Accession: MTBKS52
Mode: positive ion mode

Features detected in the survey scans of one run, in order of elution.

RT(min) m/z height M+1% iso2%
2.89 235.151 3.8e1 - -
2.89 344.189 1.3e1 - -
2.92 247.136 3.0e1 - -
2.92 186.961 2.1e1 - -
2.92 110.020 9.1e0 - -
2.93 342.215 5.0e1 - -
2.93 319.144 4.2e1 - -
2.93 229.159 3.3e1 - -
2.93 135.102 2.8e1 - -
2.93 155.001 2.8e1 - -
2.93 168.072 2.3e1 - -
2.93 335.115 2.4e1 - -
2.93 328.203 2.1e1 - -
2.93 185.984 9.1e0 - -
2.94 417.245 2.0e1 - -
2.95 100.509 1.0e1 - -
2.96 332.227 1.8e1 - -
2.96 112.020 1.0e1 - -
2.99 102.093 2.2e1 - -
2.99 111.022 2.1e1 - -
2.99 334.152 1.0e1 - -
3.00 499.112 1.9e1 - -
3.00 141.056 1.0e1 - -
3.01 146.064 1.9e1 - -
3.03 113.966 5.0e1 - -
3.03 326.210 9.1e0 - -
3.04 298.105 4.1e1 - -
3.07 450.141 1.2e1 - -
3.09 115.968 1.3e1 - -
3.10 158.009 2.1e1 - -
3.10 318.167 2.3e1 - -
3.11 143.957 1.1e1 - -
3.12 379.152 2.0e1 - -
3.13 155.004 2.6e1 - -
3.14 158.004 1.8e1 - -
3.14 700.163 1.2e1 - -
3.14 182.993 1.0e1 - -
3.15 459.210 9.1e0 - -
3.18 261.150 1.7e1 - -
3.18 166.085 1.4e1 - -
3.20 128.957 2.8e1 - -
3.20 186.957 1.8e1 - -
3.20 594.205 1.4e1 - -
3.20 102.092 2.5e1 - -
3.22 483.050 4.9e1 - -
3.23 267.141 4.6e1 - -
3.25 115.084 1.3e1 - -
3.26 114.972 1.6e1 - -
3.26 130.970 3.0e1 - -
3.29 420.146 3.7e1 - -
3.29 494.160 1.8e1 - -
3.30 130.970 3.2e1 - -
3.30 182.979 1.4e1 - -
3.30 112.013 1.3e1 - -
3.31 402.223 1.6e1 - -
3.33 265.161 4.9e1 - -
3.33 232.180 3.7e1 - -
3.33 757.221 3.1e1 - -
3.33 100.511 9.1e0 - -
3.34 261.148 4.4e1 - -
3.34 209.155 3.2e1 - -
3.34 155.008 3.0e1 - -
3.35 102.094 2.1e1 - -
3.35 222.117 1.7e1 - -
3.37 139.990 9.6e0 - -
3.37 145.088 1.5e1 - -
3.38 743.210 1.1e1 - -
3.42 147.046 1.9e1 - -
3.42 366.205 1.1e1 - -
3.42 186.966 2.4e1 - -
3.45 788.238 1.7e1 - -
3.48 158.967 5.8e1 - -
3.48 113.965 5.3e1 - -
3.48 583.168 2.9e1 - -
3.48 102.013 9.1e0 - -
3.49 130.967 3.0e1 - -
3.49 112.021 9.1e0 - -
3.50 145.938 1.4e1 - -
3.52 100.509 1.2e1 - -
3.53 100.515 9.1e0 - -
3.54 141.960 5.7e1 - -
3.54 127.078 5.1e1 - -
3.54 743.215 2.4e1 - -
3.55 356.199 1.4e1 - -
3.55 130.014 1.0e1 - -
3.59 635.062 3.3e1 - -
3.59 1216.241 2.4e1 - -
3.59 344.223 1.5e1 - -
3.59 610.116 1.5e1 - -
3.60 608.614 3.8e1 - -
3.61 130.159 1.9e1 - -
3.62 436.178 3.3e1 - -
3.62 185.986 1.1e1 - -
3.64 468.034 1.6e1 - -
3.64 145.933 9.1e0 - -
3.66 102.093 2.7e1 - -
3.66 469.101 1.2e1 - -
3.68 185.993 1.0e1 - -
3.69 112.018 1.3e1 - -
3.70 436.189 2.5e1 - -
3.72 743.214 3.6e1 - -
3.72 115.967 1.1e1 - -
3.72 114.971 1.0e1 - -
3.73 158.006 1.9e1 - -
3.78 128.956 3.0e1 - -
3.79 681.084 4.4e1 - -
3.80 680.081 5.5e1 - -
3.80 1214.217 4.7e1 - -
3.80 597.156 3.8e1 - -
3.80 1742.459 2.8e1 - -
3.80 610.127 1.1e1 - -
3.81 1217.226 2.6e1 - -
3.81 406.172 5.2e1 - -
3.82 130.966 2.3e1 - -
3.83 114.973 9.1e0 - -
3.84 111.020 2.5e1 - -
3.85 607.615 4.9e1 - -
3.85 604.127 2.4e1 - -
3.85 924.647 2.1e1 - -
3.86 597.162 3.8e1 - -
3.86 1216.228 2.4e1 - -
3.87 603.133 3.6e1 - -
3.87 1199.244 1.9e1 - -
3.87 1183.263 1.9e1 - -
3.88 587.137 3.0e1 48 -
3.91 442.118 2.6e1 - -
3.91 625.175 2.0e1 - -
3.92 627.165 4.6e1 - -
3.92 644.154 4.3e1 - -
3.92 1276.230 4.1e1 - -
3.92 447.105 2.8e1 - -
3.92 659.142 1.2e1 - -
3.92 626.160 1.2e1 - -
3.93 633.144 5.6e1 - -
3.93 155.000 2.2e1 - -
3.94 1001.156 1.7e1 - -
3.95 130.970 2.3e1 - -
3.96 757.225 5.3e1 32 -
3.96 640.279 3.5e1 - -
3.96 332.224 1.6e1 - -
3.97 423.165 2.3e1 - -
3.97 155.005 2.3e1 - -
3.99 727.018 1.7e1 - -
4.00 726.029 4.5e1 - -
4.00 435.981 4.3e1 - -
4.00 201.004 9.1e0 - -
4.01 227.169 1.5e1 - -
4.01 115.968 1.2e1 - -
4.02 182.990 1.1e1 - -
4.03 130.968 2.6e1 - -
4.03 186.960 2.0e1 - -
4.03 110.017 1.5e1 - -
4.03 158.005 1.8e1 - -
4.04 102.018 1.0e1 - -
4.05 330.553 2.3e1 - -
4.06 488.318 1.6e1 - -
4.07 957.148 5.0e1 - -
4.08 677.142 4.7e1 - -
4.08 143.964 1.1e1 - -
4.08 182.985 1.1e1 - -
4.10 613.182 2.3e1 - -
4.12 597.173 1.2e1 - -
4.13 159.103 4.5e1 - -
4.14 158.963 4.4e1 - -
4.14 592.613 4.1e1 - -
4.14 592.280 1.0e1 - -
4.15 603.129 2.8e1 - -
4.15 594.124 1.8e1 - -
4.15 660.089 1.6e1 - -
4.15 112.018 1.0e1 - -
4.16 587.140 4.6e1 - -
4.16 567.830 4.1e1 - -
4.17 331.057 1.2e1 - -
4.19 128.953 2.6e1 - -
4.19 130.010 9.3e0 - -
4.20 389.169 1.5e1 - -
4.21 186.961 1.9e1 - -
4.21 102.013 9.5e0 - -
4.22 757.234 2.8e1 - -
4.22 155.002 2.4e1 - -
4.23 158.006 1.8e1 - -
4.23 592.265 1.7e1 - -
4.24 128.957 3.1e1 - -
4.25 355.069 1.6e1 - -
4.25 112.017 1.3e1 - -
4.27 651.089 4.8e1 - -
4.27 633.142 2.3e1 - -
4.28 449.117 4.6e1 - -
4.29 1245.262 3.1e1 68 -
4.29 325.051 2.3e1 - -
4.29 450.211 1.3e1 - -
4.30 690.112 1.2e1 - -
4.30 114.974 1.1e1 - -
4.31 611.154 2.9e1 - -
4.31 337.060 1.1e1 - -
4.33 817.206 1.8e1 - -
4.33 354.083 1.0e1 - -
4.35 201.012 1.4e1 - -
4.35 128.961 3.3e1 - -
4.35 130.972 2.9e1 - -
